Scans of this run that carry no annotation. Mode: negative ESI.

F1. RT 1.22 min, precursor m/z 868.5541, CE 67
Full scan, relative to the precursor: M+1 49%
121.1003:8 | 168.0404:21 | 255.2267:7 | 281.2460:7 | 283.2599:100 | 284.2636:22 | 285.2565:8 | 305.2463:6 | 327.2249:6 | 329.2436:7

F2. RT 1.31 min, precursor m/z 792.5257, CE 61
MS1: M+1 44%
168.0409:17 | 224.0643:7 | 255.2293:58 | 256.2339:10 | 279.2305:100 | 280.2334:19 | 281.2450:53 | 282.2489:6

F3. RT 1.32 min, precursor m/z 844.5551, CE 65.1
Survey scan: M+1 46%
168.0404:100 | 169.0437:6 | 224.0636:10 | 255.2296:13 | 283.2602:84 | 284.2634:14 | 303.2285:21 | 304.2326:8 | 305.2442:45 | 306.2504:9

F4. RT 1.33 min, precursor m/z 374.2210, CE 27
100.0738:50 | 112.9804:84 | 154.9884:100 | 173.0139:63 | 220.1782:53 | 232.1081:53 | 233.0874:78 | 245.9769:51 | 266.9846:79 | 290.1678:51

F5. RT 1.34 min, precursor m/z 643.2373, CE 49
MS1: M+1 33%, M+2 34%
226.7508:25 | 274.0282:25 | 332.0099:27 | 363.9984:24 | 398.9799:27 | 423.9664:26 | 438.9723:28 | 450.9756:25 | 517.4545:100 | 535.4621:27

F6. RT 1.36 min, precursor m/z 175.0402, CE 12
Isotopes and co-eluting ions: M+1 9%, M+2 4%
101.0053:7 | 102.9822:4 | 107.0101:8 | 117.0291:3 | 119.0154:16 | 122.0342:5 | 144.0151:5 | 147.0060:5 | 157.0322:5 | 175.0403:100

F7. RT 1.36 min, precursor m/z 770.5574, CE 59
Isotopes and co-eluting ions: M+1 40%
168.0401:65 | 255.2293:60 | 256.2320:26 | 258.2393:9 | 279.2294:100 | 280.2325:33 | 281.2435:31 | 282.2485:16 | 283.2603:52 | 307.2531:9

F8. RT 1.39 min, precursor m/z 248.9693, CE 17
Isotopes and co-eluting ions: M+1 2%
118.1504:2 | 184.0114:1 | 248.9694:100

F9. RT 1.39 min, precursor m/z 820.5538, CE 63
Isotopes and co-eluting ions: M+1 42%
168.0407:66 | 224.0661:13 | 255.2289:9 | 279.2294:100 | 280.2326:26 | 281.2447:30 | 283.2607:61 | 284.2637:13 | 305.2459:8 | 307.2587:7

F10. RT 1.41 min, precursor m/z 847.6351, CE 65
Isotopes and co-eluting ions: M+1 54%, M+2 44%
168.0404:100 | 283.2595:8 | 284.2634:8 | 305.2430:9 | 306.2470:6

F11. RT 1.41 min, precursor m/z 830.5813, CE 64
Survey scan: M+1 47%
128.0079:10 | 168.0405:100 | 279.2295:80 | 280.2314:9 | 281.2447:27 | 282.2495:8 | 283.2603:53 | 284.2638:9 | 303.2287:15 | 305.2459:9

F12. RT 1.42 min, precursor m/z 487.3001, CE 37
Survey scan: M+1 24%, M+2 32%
112.9840:43 | 115.0491:11 | 130.9751:24 | 249.0117:13 | 269.0199:17 | 283.1071:100 | 284.1126:37 | 342.9863:10 | 397.9032:11 | 412.9756:11

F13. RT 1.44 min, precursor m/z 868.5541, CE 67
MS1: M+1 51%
107.0855:9 | 108.8991:11 | 110.8967:18 | 168.0406:33 | 224.0647:10 | 279.2287:10 | 283.2605:100 | 284.2623:10 | 329.2439:9 | 331.2625:9

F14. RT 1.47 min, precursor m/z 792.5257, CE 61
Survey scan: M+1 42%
168.0403:45 | 224.0646:8 | 255.2291:56 | 256.2326:9 | 279.2299:100 | 280.2333:22 | 281.2455:43 | 282.2481:5 | 283.2586:5

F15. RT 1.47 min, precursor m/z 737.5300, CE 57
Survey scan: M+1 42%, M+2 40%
168.0408:100

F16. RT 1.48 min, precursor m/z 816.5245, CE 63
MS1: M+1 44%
168.0404:100 | 224.0652:11 | 255.2296:91 | 256.2334:11 | 259.2370:7 | 279.2289:88 | 281.2457:16 | 283.2613:17 | 303.2280:39 | 305.2455:55

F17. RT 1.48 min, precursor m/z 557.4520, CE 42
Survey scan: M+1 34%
181.1191:46 | 195.1280:45 | 279.2234:38 | 495.4540:59 | 497.4682:64 | 498.4704:67 | 539.4411:63 | 540.4423:38 | 541.4518:100 | 557.4489:60

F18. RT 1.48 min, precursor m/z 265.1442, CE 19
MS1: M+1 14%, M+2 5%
108.9859:6 | 172.0169:3 | 173.9956:2 | 180.9955:3 | 182.9933:2 | 184.9191:5 | 216.9814:5 | 221.2261:6 | 224.9892:6 | 265.1451:100

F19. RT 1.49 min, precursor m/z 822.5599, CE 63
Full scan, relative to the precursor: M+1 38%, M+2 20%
168.0400:100 | 169.0434:9 | 224.0665:9 | 255.2281:9 | 279.2296:63 | 280.2330:23 | 281.2446:63 | 282.2469:15 | 283.2603:58 | 284.2616:11

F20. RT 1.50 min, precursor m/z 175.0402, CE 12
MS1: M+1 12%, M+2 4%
101.0058:15 | 103.0083:3 | 119.0147:11 | 120.0150:3 | 128.9938:5 | 129.0126:6 | 135.0005:3 | 143.0133:6 | 146.0060:4 | 175.0399:100

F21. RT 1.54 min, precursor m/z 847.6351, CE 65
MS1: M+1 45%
168.0405:100 | 169.0435:5 | 283.2607:6 | 305.2462:5

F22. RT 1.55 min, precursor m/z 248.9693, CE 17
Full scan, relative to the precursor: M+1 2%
137.0071:3 | 162.0192:5 | 176.9970:2 | 181.0603:1 | 189.9857:3 | 192.0987:2 | 210.9814:2 | 214.1237:1 | 228.9912:1 | 248.9693:100

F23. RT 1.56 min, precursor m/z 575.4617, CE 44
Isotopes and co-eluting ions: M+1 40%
171.0995:59 | 279.2297:100 | 281.2451:56 | 297.2376:65 | 513.4683:64 | 515.4714:51 | 516.4799:54 | 558.4589:56 | 559.4636:66 | 575.4590:52

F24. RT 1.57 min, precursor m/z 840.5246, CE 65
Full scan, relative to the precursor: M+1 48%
168.0401:100 | 224.0652:24 | 255.2290:71 | 256.2330:8 | 279.2309:13 | 281.2453:15 | 283.2598:39 | 303.2293:31 | 305.2446:8 | 329.2451:12

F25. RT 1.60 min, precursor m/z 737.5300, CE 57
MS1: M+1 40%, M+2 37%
168.0406:100 | 169.0439:6

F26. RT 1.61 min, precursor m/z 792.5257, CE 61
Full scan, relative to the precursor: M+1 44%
168.0408:45 | 224.0659:9 | 255.2292:72 | 256.2331:9 | 279.2294:100 | 280.2336:23 | 281.2448:38 | 282.2446:7 | 283.2581:6

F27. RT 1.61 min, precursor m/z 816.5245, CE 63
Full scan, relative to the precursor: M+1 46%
168.0403:100 | 224.0664:10 | 255.2295:91 | 256.2334:25 | 279.2301:61 | 280.2320:9 | 281.2447:17 | 283.2600:10 | 303.2294:42 | 305.2442:47

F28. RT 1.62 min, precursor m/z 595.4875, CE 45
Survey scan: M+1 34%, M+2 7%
127.1103:19 | 279.2287:100 | 281.2467:29 | 297.2409:49 | 313.2337:19 | 315.2495:58 | 316.2526:28 | 560.4681:18 | 577.4761:31 | 595.4900:26

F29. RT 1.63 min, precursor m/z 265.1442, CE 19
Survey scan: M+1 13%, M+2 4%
119.0064:3 | 120.9891:3 | 132.9853:5 | 137.0961:4 | 142.0074:3 | 197.9866:4 | 227.0054:6 | 234.0987:6 | 248.9677:4 | 265.1446:100

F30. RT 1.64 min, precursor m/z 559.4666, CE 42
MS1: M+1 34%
111.0820:33 | 125.0936:36 | 179.1776:40 | 187.0934:32 | 284.9603:34 | 497.4717:45 | 500.4872:32 | 541.4550:100 | 543.4752:52 | 559.4649:36

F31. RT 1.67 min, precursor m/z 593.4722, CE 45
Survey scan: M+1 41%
279.2292:76 | 281.2470:40 | 295.2251:30 | 297.2386:100 | 313.2330:53 | 315.2503:89 | 557.4544:35 | 575.4645:46 | 577.4734:36 | 593.4736:30

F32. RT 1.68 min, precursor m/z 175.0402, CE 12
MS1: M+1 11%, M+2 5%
103.0179:10 | 114.9976:3 | 119.0161:17 | 121.0050:4 | 132.9944:13 | 134.9924:6 | 145.0231:9 | 155.9783:2 | 161.0103:4 | 175.0401:100

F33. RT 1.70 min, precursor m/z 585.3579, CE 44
101.0585:38 | 111.0792:100 | 125.0951:92 | 127.0348:36 | 145.0491:95 | 173.0735:57 | 187.0942:86 | 215.1241:31 | 219.0842:36 | 255.2276:40

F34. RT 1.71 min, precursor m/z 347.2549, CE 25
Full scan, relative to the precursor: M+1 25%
112.9841:42 | 119.0143:34 | 120.0213:38 | 144.0018:43 | 186.9513:42 | 211.0936:66 | 241.2055:43 | 246.9950:54 | 248.9711:92 | 269.1502:100

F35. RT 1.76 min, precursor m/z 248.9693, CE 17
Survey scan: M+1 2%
117.1372:2 | 123.0512:2 | 160.0288:1 | 182.9916:2 | 248.9691:100

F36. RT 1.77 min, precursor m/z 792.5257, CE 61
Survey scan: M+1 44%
168.0407:36 | 224.0668:8 | 255.2293:62 | 256.2326:9 | 279.2296:100 | 280.2333:17 | 281.2450:39 | 282.2495:4

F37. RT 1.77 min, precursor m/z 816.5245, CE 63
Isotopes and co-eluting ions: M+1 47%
168.0407:78 | 224.0672:10 | 255.2293:100 | 256.2330:13 | 279.2295:91 | 281.2458:27 | 283.2605:18 | 303.2298:39 | 305.2444:57 | 306.2504:13

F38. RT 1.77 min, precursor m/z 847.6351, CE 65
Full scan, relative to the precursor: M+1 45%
168.0403:100 | 169.0429:5 | 283.2614:4 | 305.2446:6 | 306.2472:4

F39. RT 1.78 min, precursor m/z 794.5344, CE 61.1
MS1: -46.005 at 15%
168.0404:80 | 169.0444:10 | 224.0624:6 | 255.2292:91 | 256.2313:13 | 279.2294:76 | 280.2318:21 | 281.2441:100 | 282.2476:25 | 283.2588:15

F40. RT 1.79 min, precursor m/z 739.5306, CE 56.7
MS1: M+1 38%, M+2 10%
140.0074:4 | 168.0401:100 | 169.0418:5 | 279.2288:29 | 280.2326:4 | 281.2449:4

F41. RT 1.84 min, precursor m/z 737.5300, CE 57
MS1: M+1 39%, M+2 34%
168.0401:100 | 169.0417:5

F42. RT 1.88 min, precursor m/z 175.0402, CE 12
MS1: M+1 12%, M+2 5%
101.0028:30 | 104.9956:6 | 113.0581:9 | 115.0363:5 | 117.0012:18 | 118.0056:5 | 119.0147:19 | 134.9722:6 | 145.0283:5 | 175.0402:100

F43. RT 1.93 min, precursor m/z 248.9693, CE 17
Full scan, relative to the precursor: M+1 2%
132.8528:1 | 163.0002:1 | 209.0766:2 | 238.1301:2 | 248.9690:100

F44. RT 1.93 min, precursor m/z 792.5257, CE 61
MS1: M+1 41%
168.0400:32 | 224.0647:6 | 255.2297:64 | 256.2314:10 | 279.2295:100 | 280.2318:19 | 281.2447:36 | 282.2483:7

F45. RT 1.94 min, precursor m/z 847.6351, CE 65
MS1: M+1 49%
168.0406:100 | 283.2607:11

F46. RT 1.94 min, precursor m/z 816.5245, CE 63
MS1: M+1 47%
168.0403:80 | 224.0654:19 | 255.2297:100 | 256.2311:18 | 259.2405:7 | 279.2284:92 | 281.2429:18 | 283.2600:23 | 303.2277:33 | 305.2436:61

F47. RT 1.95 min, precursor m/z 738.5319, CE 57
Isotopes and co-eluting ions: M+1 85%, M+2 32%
168.0403:100 | 169.0428:9 | 279.2273:9 | 688.5394:5

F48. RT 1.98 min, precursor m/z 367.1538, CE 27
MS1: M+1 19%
125.0331:6 | 132.9829:7 | 149.0955:8 | 162.0283:8 | 192.9872:11 | 205.1579:8 | 279.1541:7 | 311.1633:32 | 316.9762:5 | 367.1536:100

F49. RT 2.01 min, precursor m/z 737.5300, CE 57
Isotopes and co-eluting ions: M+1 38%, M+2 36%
168.0403:100 | 169.0417:5

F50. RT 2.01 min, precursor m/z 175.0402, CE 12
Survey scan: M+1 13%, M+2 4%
103.0175:6 | 103.0600:5 | 116.9978:4 | 118.9949:5 | 120.0150:3 | 132.9955:8 | 133.0294:6 | 145.0105:8 | 146.0396:8 | 175.0390:100

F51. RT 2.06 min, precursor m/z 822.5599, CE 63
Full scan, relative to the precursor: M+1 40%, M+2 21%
168.0404:100 | 169.0440:11 | 224.0640:10 | 255.2299:12 | 279.2289:72 | 280.2318:20 | 281.2449:50 | 282.2475:16 | 283.2613:62 | 284.2635:17

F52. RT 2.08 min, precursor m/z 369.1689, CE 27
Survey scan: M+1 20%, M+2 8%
147.0048:4 | 148.0113:3 | 207.0061:3 | 262.9966:3 | 311.1631:9 | 312.1600:2 | 327.2510:4 | 340.9710:3 | 352.0149:3 | 369.1685:100

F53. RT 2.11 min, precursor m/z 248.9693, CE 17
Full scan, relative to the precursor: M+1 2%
176.9983:1 | 181.0050:2 | 248.9685:100

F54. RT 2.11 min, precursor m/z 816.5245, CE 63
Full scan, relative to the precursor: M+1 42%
168.0396:35 | 224.0653:11 | 255.2287:100 | 256.2326:17 | 279.2285:63 | 281.2439:14 | 283.2615:12 | 303.2285:40 | 304.2326:12 | 305.2440:43

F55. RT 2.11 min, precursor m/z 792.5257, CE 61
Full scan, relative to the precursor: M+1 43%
168.0399:25 | 224.0656:6 | 255.2292:53 | 256.2314:11 | 279.2289:100 | 280.2311:20 | 281.2448:43 | 282.2481:7

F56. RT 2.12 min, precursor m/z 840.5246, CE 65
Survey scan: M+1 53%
168.0398:28 | 224.0665:12 | 255.2295:100 | 256.2324:21 | 259.2357:6 | 279.2289:30 | 280.2319:7 | 281.2454:24 | 283.2610:31 | 303.2278:30

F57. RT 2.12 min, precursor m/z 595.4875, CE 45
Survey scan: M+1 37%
279.2282:88 | 280.2300:25 | 281.2446:45 | 297.2373:98 | 298.2420:22 | 315.2513:100 | 316.2511:34 | 559.4688:32 | 577.4797:39 | 595.4880:35

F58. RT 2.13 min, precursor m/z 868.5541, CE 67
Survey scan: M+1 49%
110.8948:10 | 168.0407:30 | 224.0666:10 | 279.2287:4 | 281.2461:9 | 283.2599:100 | 284.2626:26 | 303.2262:8 | 329.2451:12 | 331.2572:6

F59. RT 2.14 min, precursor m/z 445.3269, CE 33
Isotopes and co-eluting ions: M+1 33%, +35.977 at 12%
112.9841:78 | 121.9875:67 | 207.1410:68 | 223.1597:75 | 289.9838:69 | 399.3208:100 | 406.9692:66 | 429.0141:75 | 430.3404:77 | 431.3471:85

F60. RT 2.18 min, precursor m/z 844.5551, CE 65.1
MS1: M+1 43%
168.0397:73 | 224.0649:14 | 255.2272:11 | 259.2397:8 | 283.2601:100 | 284.2633:20 | 303.2300:43 | 304.2331:19 | 305.2454:58 | 306.2477:9

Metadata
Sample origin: Homo sapiens
MS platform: Agilent 6550 QTOF
Preparation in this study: Chloroform-methanol (2:1) extraction split into aqueous and organic fractions, reconstituted in methanol-water with reserpine internal standard; HILIC and RPLC on Agilent 6550 Q-TOF, positive and negative ionization.
Study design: Case-control metabolomics of follicular fluid from women undergoing IVF, comparing women with unexplained infertility to controls whose male partners had abnormal semen parameters. Samples were analysed by HILIC and reversed-phase LC-MS/MS in positive and negative modes.
Method: HILIC negative mode
Material: follicular fluid
Clinical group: unexplained infertility
This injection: fertility status: UI
Dataset: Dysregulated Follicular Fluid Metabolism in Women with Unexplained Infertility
